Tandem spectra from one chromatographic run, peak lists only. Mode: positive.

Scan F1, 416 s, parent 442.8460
101.1057:2 129.1013:29 130.0854:4 147.1124:7 154.0867:2 173.1283:3 201.1235:2 245.1871:3 257.1975:9 258.1990:2 266.2036:2 275.2079:7 276.2098:2 322.7469:2 326.3053:5 385.2916:3 403.3031:5 432.8379:2 433.8432:16 434.3445:10 434.8472:3 442.8492:100

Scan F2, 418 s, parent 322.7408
95.0841:28 114.0902:12 120.0791:15 129.0694:86 129.1014:100 130.0714:8 130.1058:7 132.0790:8 133.0639:16 142.0861:12 144.0794:9 147.1129:9 157.0651:11 175.0745:16 178.0857:23 192.1006:8 222.1605:7 227.1740:7 257.1971:14 275.2091:7 304.1546:18 305.1538:7

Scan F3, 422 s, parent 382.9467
95.0854:6 109.1004:7 129.1015:50 136.9728:7 214.9883:13 230.9586:10 257.1958:8 303.0983:11 308.9737:15 324.2892:6 373.9625:6 374.2950:6 376.9466:16 377.2806:14 377.9330:6 378.2869:15 378.9574:9 379.2947:17 379.9680:42 380.3046:16 381.2517:6 382.9507:100

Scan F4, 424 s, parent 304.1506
105.0686:2 112.0739:2 115.0530:19 116.0570:2 117.0692:2 128.0612:11 129.0691:100 129.1007:6 130.0720:13 132.0800:12 133.0638:22 134.0679:3 146.0952:2 155.0588:4 157.0643:10 158.0665:2 174.0914:6 175.0754:3 192.1021:5 244.1338:3 286.1432:2 304.1545:2

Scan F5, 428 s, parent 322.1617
105.0685:2 115.0533:12 128.0613:7 129.0691:100 129.1001:2 130.0724:11 132.0799:6 133.0642:25 134.0679:3 150.0905:2 155.0600:2 157.0646:14 158.0684:2 174.0912:2 175.0754:6 192.1019:5 304.1543:2

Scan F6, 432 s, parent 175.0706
95.0587:9 97.9946:25 101.0018:62 103.0505:11 103.0645:10 105.0681:23 115.0536:25 116.0497:15 117.0064:9 117.0687:21 120.0797:11 121.0505:9 121.1007:11 127.0542:13 128.0615:100 129.0678:51 130.0719:12 131.0709:9 144.0436:34 155.0601:16 157.0647:11 159.0669:18

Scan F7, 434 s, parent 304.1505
105.0684:3 107.0485:1 115.0534:14 128.0613:10 129.0691:100 129.1010:3 130.0723:9 131.0487:1 132.0801:5 133.0641:27 134.0674:3 144.0802:2 155.0595:3 157.0645:13 158.0685:2 174.0921:2 175.0754:4 192.1022:2

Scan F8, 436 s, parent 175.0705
97.9931:17 100.0719:11 101.0019:15 103.0758:7 104.0522:9 105.0688:22 107.0004:6 111.0085:6 115.0533:41 116.0038:7 116.0531:10 117.0673:7 127.0521:11 128.0612:100 129.0684:83 130.0638:20 133.0648:23 144.0450:28 144.0776:6 147.9258:8 155.0606:16 159.0676:10

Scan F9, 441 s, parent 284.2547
95.0841:19 105.0324:6 115.0531:10 123.1166:5 129.1015:38 130.1076:5 142.0393:5 165.0678:5 167.0613:6 190.0774:14 191.0855:72 192.0931:100 193.0968:19 202.0776:17 203.0849:34 204.0922:13 205.1019:16 219.0804:11 220.0878:93 221.0909:22 235.1107:9 257.1951:5

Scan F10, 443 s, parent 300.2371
95.0846:5 97.0997:4 109.0982:4 129.0696:4 129.1014:33 130.0858:5 144.0797:8 147.1131:4 172.0758:10 198.0910:3 201.1021:13 223.9426:4 240.1384:20 241.1408:3 243.1812:3 257.1647:100 257.1934:6 258.1675:17 266.2024:7 275.2072:8 294.2370:15 300.2408:14

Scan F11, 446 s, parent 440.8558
129.1016:12 130.0639:11 147.1144:6 173.1290:8 245.1862:11 327.1535:7 350.1573:8 360.8160:7 369.3289:8 371.2942:19 389.3050:36 390.3091:7 398.7082:12 399.2093:13 406.6974:100 407.1985:13 414.3351:16 414.8365:11 422.8495:27 423.3493:16 423.8532:6 440.8585:29

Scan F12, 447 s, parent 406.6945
130.0645:10 154.0857:3 205.0973:2 262.1039:2 284.1158:5 293.1195:2 305.1385:3 327.1524:7 327.6514:3 328.1440:8 341.1481:6 350.1557:27 350.6566:10 351.1564:4 375.6796:2 384.6837:7 385.1843:3 392.3246:2 397.6909:7 398.1964:4 400.8347:4 406.6973:100

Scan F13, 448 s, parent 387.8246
116.0696:26 130.0645:100 131.0673:10 132.0800:11 132.1011:28 144.0642:18 159.0916:92 160.0954:9 170.0605:5 170.0968:5 173.1295:10 187.0863:11 201.1236:5 215.1175:5 245.1860:8 253.0970:23 260.1396:5 270.1233:23 288.1345:9 296.1235:8 312.1340:10 369.1921:7

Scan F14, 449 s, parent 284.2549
95.0847:22 97.1003:5 109.0994:9 115.0536:7 120.0789:13 121.0995:7 122.0237:6 129.1017:21 137.0932:5 149.1312:5 190.0783:11 191.0863:62 192.0931:97 193.0954:17 202.0769:29 203.0859:34 204.0914:27 205.1003:14 219.0788:18 220.0882:100 221.0918:24 235.1091:6

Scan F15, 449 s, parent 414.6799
100.0384:7 114.0906:6 116.0688:5 117.0560:4 129.1016:11 130.0644:100 131.0665:12 132.1013:13 144.0817:5 170.0609:12 184.1694:4 257.0848:4 291.1160:4 304.1238:4 312.0436:10 313.1240:13 314.1277:4 335.1375:17 339.0771:6 340.0778:4 370.6613:5 397.0596:5

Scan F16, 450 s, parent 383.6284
116.0693:20 126.0540:4 129.1016:12 130.0644:100 131.0684:6 132.0797:14 132.1012:29 144.0649:19 159.0918:76 160.0956:8 170.0969:5 173.1288:13 183.0918:6 187.0868:11 245.1851:5 253.0967:24 260.1395:9 270.1240:19 288.1341:9 296.1255:6 312.1358:5 369.1916:5

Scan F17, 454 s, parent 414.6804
95.0576:10 95.0843:26 109.1010:17 111.0907:13 112.0734:17 119.0852:10 126.0890:11 128.1038:14 129.1011:100 130.0645:63 130.0860:16 131.0673:10 135.1159:10 142.0849:13 144.0824:10 149.0223:24 151.0872:12 177.1019:10 183.1182:11 197.0403:17 257.1998:15 335.1336:18

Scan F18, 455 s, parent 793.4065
116.0708:13 196.1341:8 227.1743:12 245.1847:9 340.2585:100 341.2626:23 367.1364:10 413.1855:28 431.1897:11 439.3325:8 453.3441:33 454.3477:8 462.8613:7 512.2487:21 513.2597:14 530.2618:30 531.2625:9 566.4264:29 567.4211:8 683.3423:16 774.4480:7 793.4023:8

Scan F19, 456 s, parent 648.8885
129.1011:22 187.1074:35 211.1073:11 229.1195:10 258.1447:9 270.1818:11 298.1740:8 300.1909:40 328.1874:100 329.1829:87 330.1842:15 367.1345:7 428.2481:22 441.2713:78 442.2740:19 541.3347:7 554.3541:28 555.3574:6 563.3494:9 639.8879:10 642.3787:17 648.8929:13

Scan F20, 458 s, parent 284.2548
95.0839:16 105.0683:5 109.0997:9 115.0520:5 115.0855:5 123.1145:4 127.0521:4 129.1012:25 142.0421:4 155.0620:5 190.0763:6 191.0853:66 192.0925:100 193.0961:21 202.0778:20 203.0847:35 204.0938:15 205.1006:17 219.0800:9 220.0884:82 221.0923:17 235.1108:6

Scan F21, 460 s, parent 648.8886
129.1019:22 172.0969:9 187.1079:41 211.1087:15 229.1172:11 258.1438:11 270.1790:10 298.1758:8 300.1917:48 316.1830:8 328.1868:100 329.1832:95 330.1851:18 428.2513:24 441.2706:71 442.2727:21 541.3343:13 554.3545:22 555.3590:9 563.3492:12 642.3812:19 648.8975:8

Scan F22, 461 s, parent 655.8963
143.1168:11 172.0974:6 187.1070:35 225.1237:46 243.1342:44 244.1368:6 258.1451:8 298.1752:8 314.2076:33 329.1823:62 330.1854:12 342.2024:100 343.2056:19 428.2517:19 429.2528:6 455.2862:60 456.2894:11 568.3694:21 569.3729:6 570.3581:9 642.3826:14 655.8997:8

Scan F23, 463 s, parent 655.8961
143.1172:9 187.1077:28 225.1235:41 226.1261:7 243.1340:34 258.1446:6 284.1968:7 314.2068:27 329.1823:58 330.1847:9 342.2022:100 343.2052:19 428.2499:15 455.2858:57 456.2884:14 541.3328:7 568.3701:19 569.3737:8 570.8559:8 642.3804:13 646.8983:8 655.9005:10

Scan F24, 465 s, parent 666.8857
116.0688:11 144.1017:10 172.0968:18 187.1074:71 225.1228:75 243.1339:52 314.2075:25 329.1811:37 330.1862:11 340.2599:12 342.2010:78 343.2041:16 351.1637:32 370.1922:15 450.2301:12 455.2862:33 456.2918:15 546.3301:15 573.8401:12 581.3467:11 581.8470:11 666.8899:100

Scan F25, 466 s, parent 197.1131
95.0488:17 95.0840:25 96.9614:11 97.0344:10 98.0576:79 100.0751:28 100.9405:21 107.0488:17 110.0567:10 117.9341:12 119.0820:14 120.0799:12 123.0045:21 124.1110:19 130.0630:13 133.0738:11 135.0444:27 138.0735:10 154.0735:100 169.1325:38 180.1048:12 195.1136:11

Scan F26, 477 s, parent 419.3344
95.0848:5 109.0638:5 123.1155:10 126.0904:9 149.0226:6 169.1221:5 351.2977:4 351.7955:6 370.8008:4 373.8072:12 374.3081:5 379.8061:4 388.3206:37 388.8206:14 389.3246:4 401.8189:9 402.3201:5 410.3323:100 410.8339:61 411.3368:17 411.8433:6 419.3386:5

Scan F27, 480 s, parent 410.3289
95.0858:54 100.1098:100 116.0699:50 129.1007:73 139.0865:33 142.0905:35 154.0859:41 257.2005:30 275.2083:36 279.0985:30 325.7284:30 326.2951:29 332.7138:36 340.2590:30 354.2733:33 376.2709:28 382.2743:35 384.2182:30 385.2896:36 397.9241:30 407.9725:30 408.2946:36

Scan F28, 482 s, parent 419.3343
95.0839:11 109.0633:6 109.0985:6 126.0917:11 129.1011:12 130.0649:18 149.0236:20 282.2426:6 319.1329:8 319.1498:9 341.1677:100 341.6701:41 342.1702:16 388.3196:22 388.8201:8 389.3199:8 402.3216:8 410.3325:89 410.8343:56 411.3349:21 411.8408:8 419.3396:7

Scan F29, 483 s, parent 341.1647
95.0830:6 114.0908:6 129.1009:9 134.9551:8 146.0446:3 150.9501:3 176.0863:3 211.0795:3 213.1001:4 218.1046:3 227.1133:3 252.1204:3 295.1267:23 310.1513:4 317.1391:7 319.1552:56 319.6551:23 320.1567:5 323.1590:4 332.1619:8 332.6605:4 341.1682:100

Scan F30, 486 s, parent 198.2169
95.0861:15 97.0378:12 97.9419:15 98.0591:100 100.0758:15 107.0103:12 114.0453:12 116.9766:20 117.9329:16 118.9339:12 119.0346:13 123.0593:13 124.1111:47 125.1174:18 142.0632:12 153.0663:15 153.9568:14 154.0727:78 155.0600:21 155.0761:16 169.1348:18 195.1499:13

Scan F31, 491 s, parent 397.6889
95.0845:2 97.0987:2 129.1015:7 130.0648:8 131.0673:3 144.0650:3 257.1970:3 263.1328:2 275.1125:3 284.1169:5 318.1454:8 327.1519:2 341.1497:28 342.1486:3 349.1159:2 374.6860:3 375.6819:3 376.1806:3 376.6915:2 386.2795:2 388.6829:4 397.6911:100

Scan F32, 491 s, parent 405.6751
129.1019:22 130.0653:79 131.0695:21 132.1002:21 143.0813:18 203.0434:23 248.0800:24 285.1576:17 304.1254:19 317.1286:23 325.0450:19 326.1335:86 327.1335:29 338.0571:27 359.6604:41 360.6613:21 361.1613:21 361.6663:28 382.6760:25 383.1797:23 396.6721:19 405.6784:100

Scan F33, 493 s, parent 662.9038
129.1013:27 187.1075:38 200.1280:13 239.1396:23 257.1498:13 258.1456:12 298.1758:9 328.2230:43 329.1819:100 330.1846:17 356.2179:99 357.2206:19 370.2339:16 428.2501:31 469.3021:73 470.3043:19 483.3174:14 541.3340:12 563.3481:14 582.3834:26 642.3805:21 662.9065:11

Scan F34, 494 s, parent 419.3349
95.0846:4 126.0908:5 144.1001:2 149.0226:3 351.2946:5 351.7939:3 368.8148:3 373.8051:10 374.3084:5 379.8068:3 380.3070:3 388.3197:32 388.8209:16 389.3222:3 392.8123:2 401.3271:2 401.8213:4 410.3321:100 410.8341:53 411.3352:14 411.8371:3 419.3379:5

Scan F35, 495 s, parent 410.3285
95.0828:29 109.1036:20 120.0806:22 129.1023:100 130.0655:39 132.1017:20 144.0806:18 145.1037:18 153.0553:19 193.1347:19 221.1152:18 256.1282:20 279.7460:22 335.1380:20 339.1751:27 359.6585:42 362.1707:47 401.8279:19 403.3262:17 405.8908:18 406.2538:17 406.6960:28

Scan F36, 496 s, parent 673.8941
129.1003:29 143.1160:20 182.1180:18 187.1076:84 200.1279:34 239.1389:20 253.1556:74 254.1581:18 258.1461:18 271.1648:30 328.2234:29 329.1826:100 342.2387:39 351.1636:24 356.2175:95 370.2336:76 371.2367:19 428.2493:34 469.3041:36 483.3165:67 596.4011:19 673.8960:99

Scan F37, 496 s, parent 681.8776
182.1187:10 187.1078:19 253.1543:13 254.1582:5 267.1715:6 271.1655:6 328.2219:5 329.1812:5 342.2371:7 370.2305:10 384.1871:5 450.2304:5 483.3166:5 585.2666:7 650.8614:6 651.3724:4 659.8645:7 660.3716:6 662.8784:7 663.3741:6 672.8770:9 681.8820:100

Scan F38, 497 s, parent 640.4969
172.0956:57 195.1489:68 211.1076:71 213.1202:66 223.1660:53 232.1293:61 245.1835:51 275.2084:82 299.1743:49 338.2463:51 338.3093:52 420.7267:51 431.2270:78 449.1714:60 538.1412:49 572.4085:51 596.3461:74 618.8454:100 623.3814:51 636.3881:79 637.3717:61 640.4928:75

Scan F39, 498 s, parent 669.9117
143.1171:15 171.1130:8 182.1175:9 187.1078:40 253.1547:65 258.1451:10 267.1699:10 271.1654:38 298.1766:9 329.1824:84 330.1855:16 342.2381:25 370.2335:100 371.2369:19 384.2487:17 428.2504:24 483.3172:55 484.3197:17 570.3553:10 596.4001:26 642.3809:14 669.9167:11

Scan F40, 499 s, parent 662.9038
129.1015:33 187.1075:48 200.1262:15 215.1397:26 239.1385:16 253.1522:16 258.1443:16 301.1547:27 328.2220:23 329.1820:100 330.1871:16 342.2390:28 356.2181:65 370.2328:67 428.2503:38 448.2240:17 469.3004:47 483.3175:37 563.8494:16 582.3853:16 642.3781:22 662.9081:18

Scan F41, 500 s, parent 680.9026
143.1165:12 172.1329:12 182.1174:14 187.1072:64 200.1280:22 253.1546:69 271.1654:38 272.1678:12 329.1825:42 342.2373:17 351.1643:35 370.2333:83 371.2361:23 384.2491:16 483.3170:46 484.3184:13 545.8267:13 581.3434:21 581.8463:14 596.4008:15 671.9010:12 680.9035:100

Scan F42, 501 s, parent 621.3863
161.0921:20 171.1117:14 197.1330:13 232.1289:100 253.1547:47 267.1713:34 271.1653:38 285.1804:20 298.1770:15 331.1974:28 342.2387:35 356.2562:15 370.2351:91 384.2498:62 385.2455:16 483.3187:39 484.3175:17 497.3345:32 498.3319:14 545.3275:17 596.4082:25 621.3871:13

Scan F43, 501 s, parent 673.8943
143.0811:11 143.1171:26 171.1137:12 182.1172:29 187.1075:72 196.1331:9 253.1544:96 254.1572:16 258.1448:17 267.1700:29 271.1652:45 285.1808:14 298.1759:20 329.1820:100 330.1847:19 342.2388:21 370.2337:68 371.2368:19 384.2485:22 428.2505:19 483.3173:30 484.3202:10

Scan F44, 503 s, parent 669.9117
143.1175:11 187.1078:43 253.1544:44 258.1455:11 267.1701:39 271.1652:32 285.1810:20 329.1818:100 330.1851:17 342.2388:22 356.2542:14 370.2336:79 371.2363:17 384.2490:52 385.2524:13 428.2508:26 483.3172:53 484.3205:12 497.3328:32 596.4025:22 642.3817:20 669.9160:20

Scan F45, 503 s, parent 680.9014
187.1086:66 253.1543:42 267.1707:23 271.1665:28 285.1809:23 329.1822:34 330.1845:11 342.2361:20 351.1637:26 356.2535:13 370.2342:58 384.2505:46 450.2288:15 483.3175:34 484.3206:9 497.3324:18 574.3361:20 581.3478:18 588.3584:9 659.8737:11 671.8976:12 680.9053:100

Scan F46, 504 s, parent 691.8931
187.1058:3 253.1532:3 267.1672:5 271.1669:2 285.1800:3 329.1821:4 370.2411:2 384.2509:2 626.8384:2 627.3345:3 627.3655:2 648.8605:2 669.8785:3 670.8736:3 674.3558:4 681.8964:3 688.3302:2 688.8890:83 689.3926:68 689.8920:32 690.3882:9 691.8978:100

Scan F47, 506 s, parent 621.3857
129.1019:28 161.0903:12 186.1491:9 214.1441:22 215.1408:8 232.1291:100 233.1316:8 253.1541:23 270.1810:11 271.1660:14 298.1749:14 324.2283:8 331.1967:30 342.2376:34 370.2328:95 371.2360:23 415.2546:11 483.3175:73 484.3203:15 545.3290:15 596.4024:14 621.3820:9

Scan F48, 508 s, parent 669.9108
129.1014:22 187.1075:36 214.1438:14 253.1547:20 258.1453:9 270.1805:9 271.1645:13 329.1820:77 330.1841:13 342.2383:32 370.2334:100 371.2359:21 428.2504:27 483.3169:76 484.3192:20 541.3338:8 563.3497:13 563.8493:8 596.4006:25 642.3809:22 643.3833:7 669.9153:11

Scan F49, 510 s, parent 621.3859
129.1010:22 143.0811:13 161.0918:12 186.1484:10 196.1333:8 214.1431:18 215.1404:8 232.1287:100 253.1544:23 270.1815:10 271.1661:17 298.1765:10 331.1979:32 342.2380:38 370.2330:92 371.2373:20 444.2815:8 483.3170:65 484.3200:13 514.8228:15 545.3295:22 596.3983:16

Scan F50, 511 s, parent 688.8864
187.1080:2 214.1447:1 253.1549:2 329.1843:2 342.2361:1 370.2332:3 483.3172:2 582.3204:2 657.8734:3 658.3726:3 666.8734:2 667.3769:2 667.8775:1 669.8778:2 670.3879:1 671.3812:2 679.8854:2 680.3862:3 681.4124:1 681.8955:2 682.3997:1 688.8895:100

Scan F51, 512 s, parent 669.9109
129.1014:20 187.1076:34 214.1438:13 253.1547:21 258.1451:8 270.1807:11 271.1653:11 329.1819:83 330.1852:12 342.2383:35 370.2334:100 371.2364:19 428.2498:25 483.3170:73 484.3200:19 541.3335:10 563.3481:16 563.8491:9 596.4012:22 642.3806:21 660.9105:9 669.9161:14

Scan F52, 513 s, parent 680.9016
143.1172:16 187.1077:80 196.1333:21 214.1445:27 253.1544:24 258.1446:18 267.1703:79 285.1809:36 329.1819:100 330.1858:20 342.2393:21 351.1646:20 356.2548:29 370.2333:60 384.2484:94 385.2526:28 428.2502:30 483.3174:35 497.3331:47 498.3354:17 574.3384:16 680.9038:52

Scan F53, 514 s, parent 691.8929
143.1182:5 186.1489:5 187.1070:26 196.1330:5 214.1436:7 267.1700:26 285.1805:12 329.1813:9 351.1636:10 356.2534:7 370.2339:5 384.2488:25 385.2527:5 497.3317:11 581.8480:6 687.9133:21 688.4140:16 688.8896:72 689.3915:55 689.8927:27 690.3918:8 691.8969:100

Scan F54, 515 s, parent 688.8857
143.1169:14 186.1477:9 187.1075:53 196.1333:12 214.1430:9 267.1699:50 285.1801:31 329.1816:27 351.1638:25 356.2544:22 384.2488:65 385.2517:15 450.2332:12 497.3320:27 498.3347:8 545.8275:9 581.3463:16 581.8482:10 610.4168:10 664.3614:8 678.9041:9 688.8924:100

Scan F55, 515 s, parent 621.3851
129.1008:18 161.0913:9 186.1467:11 196.1320:9 214.1429:13 232.1285:67 233.1328:14 253.1538:23 270.1843:10 271.1653:16 316.1894:9 331.1960:24 342.2363:32 370.2339:100 371.2359:17 415.2564:11 444.2811:10 483.3174:49 484.3177:12 514.8197:10 545.3298:15 596.3997:14

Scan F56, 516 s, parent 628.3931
143.1171:17 161.0924:13 171.1133:8 196.1326:16 214.1434:11 232.1289:96 267.1701:74 268.1736:11 285.1801:43 298.1756:13 316.1865:10 331.1968:29 356.2539:25 384.2488:100 385.2520:21 444.2809:9 497.3321:56 498.3353:18 521.8286:12 522.3303:9 545.3290:16 610.4164:14

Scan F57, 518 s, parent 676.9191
143.1171:10 187.1076:33 196.1330:9 214.1441:7 267.1702:60 268.1734:8 285.1808:36 329.1818:78 330.1851:12 356.2541:25 384.2490:100 385.2519:20 428.2501:20 497.3325:64 498.3356:19 541.3339:8 570.3553:16 570.8564:10 610.4163:22 611.4199:8 642.3804:17 676.9228:17

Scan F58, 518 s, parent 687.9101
143.1179:10 186.1489:10 187.1078:69 196.1327:12 214.1429:16 258.1446:9 267.1703:67 285.1809:39 329.1823:32 351.1639:28 356.2546:24 384.2495:85 385.2513:16 497.3324:44 498.3363:13 545.8292:13 581.3474:28 581.8487:12 610.4174:12 664.3632:10 678.9109:10 687.9132:100

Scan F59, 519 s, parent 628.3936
143.0803:10 143.1174:17 161.0925:11 171.1130:8 196.1332:14 214.1436:11 232.1290:100 267.1700:77 268.1735:10 285.1810:43 298.1768:11 316.1871:10 331.1974:25 356.2538:28 384.2493:95 385.2508:16 497.3331:51 498.3354:16 521.8291:14 522.3293:8 545.3296:17 610.4155:15

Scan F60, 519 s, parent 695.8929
187.1080:1 196.1321:1 267.1702:2 285.1814:1 329.1825:1 384.2500:2 517.8137:1 589.3308:1 633.8569:1 665.3762:1 665.8682:1 673.8853:2 674.3807:1 676.8885:1 677.3865:1 686.8940:2 687.3937:1 688.9008:1 689.4008:1 689.9019:1 691.8940:1 695.8967:100

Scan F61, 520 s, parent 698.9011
214.1430:1 267.1698:5 285.1797:2 329.1808:1 356.2525:1 384.2501:3 497.3326:1 650.3430:1 659.8376:1 673.8816:4 674.3884:2 674.8851:2 677.3941:2 678.3911:1 681.3698:2 681.8639:2 686.8950:2 688.8957:1 695.8965:83 696.3985:69 696.8995:34 698.9051:100

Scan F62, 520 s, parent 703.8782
186.1485:4 187.1083:7 196.1332:5 214.1436:6 258.1437:5 267.1701:25 268.1725:5 285.1796:12 329.1796:5 356.2523:6 384.2504:16 497.3353:7 659.3551:7 659.8445:4 681.3639:11 681.8654:8 682.3671:4 698.9019:8 699.4063:80 699.9083:70 700.4105:30 703.8830:100

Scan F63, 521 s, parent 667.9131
129.1019:15 187.1086:34 201.1255:15 214.1451:13 253.1534:24 270.1790:22 271.1700:16 329.1827:90 342.2365:32 370.2330:100 371.2363:20 428.2484:29 483.3160:78 484.3183:21 541.3325:14 542.3347:13 596.4037:21 642.3773:23 660.9122:11 661.4054:11 664.3604:11 665.3572:11

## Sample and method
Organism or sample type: Photorhabdus or Xenorhabdus
Mass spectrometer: impact
Preparation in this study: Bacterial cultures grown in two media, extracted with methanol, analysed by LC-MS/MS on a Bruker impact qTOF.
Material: bacterial culture extract
Method: Bruker impact qTOF LC-MS/MS
Extract: methanol
Data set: PhotoXeno Thai screen
Keywords: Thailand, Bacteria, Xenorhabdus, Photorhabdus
